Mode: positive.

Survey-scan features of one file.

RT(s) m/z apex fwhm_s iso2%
987 548.502 3.9e1 11 -
987 668.622 3.6e1 7 -
987 645.581 3.5e1 4 -
987 748.684 2.5e1 3 -
988 634.614 6.0e1 4 -
988 676.644 5.4e1 6 -
988 610.599 4.6e1 4 -
988 602.537 4.4e1 6 -
988 635.609 4.2e1 5 -
988 103.959 3.2e1 10 -
988 560.504 3.2e1 4 -
988 532.472 2.4e1 5 -
988 640.653 2.3e1 4 -
988 681.594 1.7e1 7 -
988 591.402 1.3e1 2 -
988 630.569 4.4e1 6 -
988 579.549 4.4e1 5 -
988 597.596 3.0e1 6 -
988 549.495 2.9e1 4 -
988 714.679 2.3e1 5 -
989 608.596 7.2e1 16 -
989 622.614 7.0e1 6 -
989 788.589 3.6e1 4 -
989 587.526 2.6e1 5 -
989 584.484 2.6e1 5 -
989 443.322 2.5e1 5 -
989 429.302 2.4e1 4 -
989 837.554 1.3e1 3 -
989 565.523 3.8e1 6 -
989 690.648 3.4e1 6 -
989 671.600 3.3e1 4 -
989 143.959 2.5e1 15 -
989 793.559 2.4e1 5 -
989 571.473 2.0e1 7 -
989 408.355 2.0e1 4 -
989 140.996 1.7e1 4 -
990 520.475 3.2e1 6 -
990 534.495 2.7e1 4 -
990 560.511 2.6e1 4 -
990 669.583 2.2e1 2 -
990 737.680 1.3e1 6 -
990 576.543 4.5e1 7 -
990 603.532 3.6e1 5 -
990 170.089 1.8e1 7 -
991 645.588 3.8e1 8 -
991 537.499 2.8e1 4 -
991 112.086 2.1e1 7 -
991 136.020 1.7e1 14 -
991 646.596 5.4e1 3 -
991 564.540 5.0e1 4 -
991 595.584 3.9e1 6 -
991 614.521 3.8e1 3 -
991 744.583 3.8e1 3 -
991 112.014 3.5e1 9 -
991 528.418 2.1e1 7 -
991 535.487 2.1e1 5 -
991 380.331 2.0e1 4 -
991 457.335 1.5e1 4 -
992 636.613 5.9e1 7 -
992 146.979 4.2e1 16 -
992 672.608 3.4e1 4 -
992 702.538 2.0e1 6 -
992 927.212 1.7e1 7 -
992 129.989 1.6e1 8 -
992 621.583 4.2e1 5 -
992 678.679 3.9e1 6 -
992 705.515 3.7e1 3 -
992 639.659 2.2e1 5 -
992 709.654 2.2e1 3 -
992 495.448 2.1e1 7 -
992 509.468 2.0e1 4 -
992 473.330 2.0e1 4 -
993 648.622 5.5e1 15 -
993 593.573 4.1e1 3 -
993 547.482 2.6e1 8 -
993 525.509 2.5e1 4 -
993 577.372 2.1e1 6 -
993 415.288 2.0e1 4 -
993 480.425 1.6e1 3 -
993 624.621 5.6e1 7 -
993 590.539 5.2e1 5 -
993 554.544 4.7e1 6 -
993 661.615 4.4e1 5 -
993 651.630 4.0e1 6 -
993 508.473 3.0e1 12 -
993 533.353 1.5e1 8 -
994 608.585 6.4e1 9 -
994 581.566 5.2e1 12 -
994 674.623 4.6e1 6 -
994 510.485 3.3e1 5 -
994 561.503 2.7e1 3 -
994 139.989 2.3e1 4 -
994 386.297 1.5e1 5 -
994 580.564 7.3e1 16 -
994 609.587 4.7e1 3 -
994 575.518 4.2e1 4 -
994 577.531 3.9e1 6 -
994 601.534 3.3e1 4 -
994 534.488 2.6e1 7 -
994 335.271 1.6e1 6 -
